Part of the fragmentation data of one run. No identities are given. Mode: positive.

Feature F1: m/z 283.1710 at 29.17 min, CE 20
(45.0324, 100.0%)
(137.9840, 44.4%)
(119.0853, 43.6%)
(43.0549, 42.7%)
(57.0687, 30.6%)
(73.0300, 22.6%)
(176.9082, 21.8%)
(81.6544, 8.1%)
(48.3568, 7.3%)
(50.5384, 7.3%)
(51.4836, 7.3%)
(51.6800, 7.3%)
(55.6422, 7.3%)
(57.2339, 7.3%)
(69.2101, 7.3%)
(79.5113, 7.3%)
(85.2349, 7.3%)
(91.9318, 7.3%)

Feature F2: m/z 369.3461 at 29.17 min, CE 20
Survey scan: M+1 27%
(85.0969, 100.0%)
(215.1736, 81.5%)
(165.0897, 63.1%)
(369.3459, 60.0%)
(150.9260, 50.8%)
(266.9655, 47.7%)
(43.0528, 41.5%)
(40.9615, 27.7%)
(181.9059, 13.8%)
(227.7774, 13.8%)
(228.2330, 13.8%)
(228.8365, 13.8%)
(279.2999, 13.8%)
(331.3509, 13.8%)
(364.4510, 13.8%)

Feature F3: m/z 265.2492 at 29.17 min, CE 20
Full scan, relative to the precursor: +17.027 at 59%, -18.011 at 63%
(55.9347, 100.0%)
(61.0383, 95.2%)
(222.0149, 79.1%)
(177.9651, 74.2%)
(106.9408, 72.6%)
(219.0339, 70.9%)
(84.9591, 51.6%)
(90.9462, 50.0%)
(189.1049, 50.0%)
(175.9855, 16.1%)
(42.9887, 14.5%)
(72.0126, 14.5%)
(135.8192, 14.5%)
(145.9361, 14.5%)
(149.9814, 14.5%)
(215.1873, 14.5%)
(233.2562, 14.5%)
(233.7678, 14.5%)

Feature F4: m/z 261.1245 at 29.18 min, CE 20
(61.0372, 100.0%)
(141.9330, 88.6%)
(183.9640, 79.5%)
(181.9884, 75.0%)
(84.9594, 72.7%)
(164.8418, 20.5%)
(182.7889, 20.5%)
(212.8558, 20.5%)
(238.7614, 20.5%)

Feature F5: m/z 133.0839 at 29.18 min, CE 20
(49.9635, 100.0%)
(51.0514, 100.0%)
(56.9061, 100.0%)
(59.0048, 100.0%)
(113.9850, 100.0%)

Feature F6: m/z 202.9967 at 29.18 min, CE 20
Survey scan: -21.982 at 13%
(56.9418, 100.0%)
(55.9802, 88.7%)
(55.9338, 85.9%)
(72.9354, 63.4%)
(187.0188, 50.7%)
(121.9492, 12.7%)
(161.9967, 12.7%)
(169.9150, 12.7%)

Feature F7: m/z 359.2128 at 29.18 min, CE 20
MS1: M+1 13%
(301.0606, 100.0%)
(178.9168, 47.8%)
(185.9358, 22.4%)
(76.9162, 13.4%)
(80.0349, 13.4%)
(120.9739, 13.4%)
(229.2028, 13.4%)
(259.8254, 13.4%)
(327.8583, 13.4%)
(334.6550, 13.4%)

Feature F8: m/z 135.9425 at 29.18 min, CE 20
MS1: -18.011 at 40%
(44.9902, 100.0%)
(63.0711, 16.4%)
(82.9476, 16.4%)
(85.1073, 16.4%)
(103.0385, 16.4%)
(120.0784, 16.4%)

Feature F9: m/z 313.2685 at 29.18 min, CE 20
(73.0419, 100.0%)
(46.0364, 71.6%)
(182.9373, 50.0%)
(151.0167, 37.8%)
(52.9623, 12.2%)
(111.0739, 12.2%)
(228.7652, 12.2%)
(280.0411, 12.2%)
(306.7238, 12.2%)

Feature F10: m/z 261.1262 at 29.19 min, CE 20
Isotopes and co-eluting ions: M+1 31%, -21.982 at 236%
(261.1263, 100.0%)
(55.9324, 30.5%)
(139.9740, 30.5%)
(158.9644, 29.8%)
(96.9366, 29.0%)
(119.0828, 21.4%)
(200.9673, 7.6%)
(49.9879, 6.9%)
(55.9028, 6.9%)
(80.9713, 6.9%)
(97.0635, 6.9%)
(171.9431, 6.9%)

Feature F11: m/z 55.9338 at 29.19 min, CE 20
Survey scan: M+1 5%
(55.9347, 100.0%)
(40.3032, 14.8%)
(41.4204, 14.8%)

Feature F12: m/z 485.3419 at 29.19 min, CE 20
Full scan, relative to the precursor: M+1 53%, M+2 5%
(359.1990, 100.0%)
(147.0812, 66.7%)
(135.0784, 63.6%)
(41.0379, 53.0%)
(43.0606, 50.0%)
(437.2122, 33.3%)
(352.9403, 15.1%)
(43.0402, 13.6%)
(102.9970, 13.6%)
(126.0515, 13.6%)
(151.1888, 13.6%)
(164.9064, 13.6%)
(221.0764, 13.6%)
(241.8801, 13.6%)
(462.1170, 13.6%)

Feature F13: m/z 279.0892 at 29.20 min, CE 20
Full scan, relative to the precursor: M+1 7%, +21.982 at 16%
(158.9714, 100.0%)
(135.9455, 56.8%)
(219.0316, 53.4%)
(205.0118, 51.7%)
(130.9757, 44.9%)
(136.9558, 42.4%)
(59.0479, 38.1%)
(102.9432, 28.8%)
(100.9308, 28.0%)
(176.9814, 25.4%)
(279.0892, 18.6%)
(160.9598, 13.6%)
(47.0110, 7.6%)
(47.0455, 7.6%)
(55.0063, 7.6%)
(75.9050, 7.6%)
(148.0359, 7.6%)
(276.8677, 7.6%)

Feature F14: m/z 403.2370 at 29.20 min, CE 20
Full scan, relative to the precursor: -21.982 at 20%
(304.9399, 100.0%)
(143.0004, 43.5%)
(57.0177, 39.1%)
(89.0256, 39.1%)
(145.8563, 39.1%)
(213.9740, 39.1%)
(232.8915, 39.1%)
(246.9122, 39.1%)
(252.8701, 39.1%)
(288.0727, 39.1%)
(303.9061, 39.1%)
(368.8479, 39.1%)
(370.0049, 39.1%)
(371.0214, 39.1%)

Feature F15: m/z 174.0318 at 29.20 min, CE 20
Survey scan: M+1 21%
(57.2291, 100.0%)
(59.5736, 100.0%)
(81.1184, 100.0%)
(98.5448, 100.0%)
(101.2752, 100.0%)
(101.3195, 100.0%)
(101.4002, 100.0%)
(107.6715, 100.0%)

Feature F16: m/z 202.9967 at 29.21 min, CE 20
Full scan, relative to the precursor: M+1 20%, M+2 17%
(195.0447, 100.0%)
(119.8443, 90.0%)
(126.9531, 90.0%)
(127.1657, 90.0%)
(180.9892, 90.0%)

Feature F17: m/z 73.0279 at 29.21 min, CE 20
(55.9335, 100.0%)
(42.8980, 5.6%)
(50.5026, 5.6%)
(50.7666, 5.6%)

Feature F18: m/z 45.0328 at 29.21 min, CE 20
(42.7355, 100.0%)

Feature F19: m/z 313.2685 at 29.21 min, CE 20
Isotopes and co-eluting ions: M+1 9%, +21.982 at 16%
(212.9409, 100.0%)
(175.8849, 77.5%)
(113.9398, 71.4%)
(285.1649, 42.8%)
(73.0461, 38.8%)
(87.9405, 18.4%)
(122.8360, 18.4%)
(136.1271, 18.4%)
(271.9158, 18.4%)

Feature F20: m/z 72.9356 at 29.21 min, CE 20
(45.0341, 100.0%)
(69.2938, 21.9%)

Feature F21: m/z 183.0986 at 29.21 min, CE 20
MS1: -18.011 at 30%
(56.0274, 100.0%)
(74.2491, 100.0%)
(83.8591, 100.0%)
(96.5454, 100.0%)
(104.6272, 100.0%)
(115.3179, 100.0%)
(129.6538, 100.0%)
(136.4720, 100.0%)
(144.0398, 100.0%)
(146.9365, 100.0%)
(147.7798, 100.0%)

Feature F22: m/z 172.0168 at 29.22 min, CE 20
(52.9006, 100.0%)
(58.9155, 100.0%)
(72.0899, 100.0%)
(78.0674, 100.0%)
(142.0996, 100.0%)

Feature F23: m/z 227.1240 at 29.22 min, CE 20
(53.0438, 100.0%)
(45.0321, 91.5%)
(43.9941, 19.2%)
(100.8549, 19.2%)
(126.9354, 19.2%)
(135.9621, 19.2%)
(150.0160, 19.2%)
(191.1962, 19.2%)
(191.8031, 19.2%)

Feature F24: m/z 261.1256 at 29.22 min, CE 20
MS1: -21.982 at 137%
(140.9554, 100.0%)
(130.9811, 62.1%)
(134.0694, 51.7%)
(100.0986, 15.5%)
(169.2007, 15.5%)
(196.9635, 15.5%)
(201.0008, 15.5%)
(203.8070, 15.5%)
(232.0911, 15.5%)

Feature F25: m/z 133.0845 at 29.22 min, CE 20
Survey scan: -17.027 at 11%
(42.1356, 100.0%)
(45.5738, 100.0%)
(52.2896, 100.0%)
(61.4071, 100.0%)
(78.5904, 100.0%)

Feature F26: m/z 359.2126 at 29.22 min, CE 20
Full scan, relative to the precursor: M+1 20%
(359.2138, 100.0%)
(147.1153, 87.7%)
(113.9784, 34.7%)
(59.8943, 18.4%)
(97.0898, 18.4%)
(106.0209, 18.4%)
(113.0740, 18.4%)
(121.1140, 18.4%)
(133.0510, 18.4%)
(236.1843, 18.4%)
(323.0720, 18.4%)
(328.8608, 18.4%)
(341.7539, 18.4%)

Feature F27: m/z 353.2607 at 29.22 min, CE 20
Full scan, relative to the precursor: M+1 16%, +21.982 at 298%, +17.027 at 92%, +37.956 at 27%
(45.0326, 100.0%)
(46.0375, 37.1%)
(353.2650, 34.5%)
(74.9520, 30.2%)
(290.8851, 21.6%)
(61.0380, 17.2%)
(109.8746, 8.6%)
(111.9004, 7.8%)
(120.8754, 7.8%)
(165.1709, 7.8%)
(220.2079, 7.8%)
(223.9226, 7.8%)
(242.1931, 7.8%)
(246.8924, 7.8%)
(278.0196, 7.8%)
(289.7825, 7.8%)

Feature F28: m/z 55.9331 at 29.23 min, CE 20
(55.9336, 100.0%)
(48.9972, 39.1%)

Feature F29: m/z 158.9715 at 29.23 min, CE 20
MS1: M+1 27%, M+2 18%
(56.9418, 100.0%)
(136.9903, 8.0%)
(150.9415, 8.0%)

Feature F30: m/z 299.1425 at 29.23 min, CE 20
(103.0525, 100.0%)
(174.9841, 79.5%)
(44.9120, 23.1%)
(73.9000, 23.1%)
(114.1176, 23.1%)
(152.8476, 23.1%)

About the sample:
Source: Homo sapiens
Mass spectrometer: Bruker TIMS tof MS
Extract: untreated raw urine
Material: urine
Run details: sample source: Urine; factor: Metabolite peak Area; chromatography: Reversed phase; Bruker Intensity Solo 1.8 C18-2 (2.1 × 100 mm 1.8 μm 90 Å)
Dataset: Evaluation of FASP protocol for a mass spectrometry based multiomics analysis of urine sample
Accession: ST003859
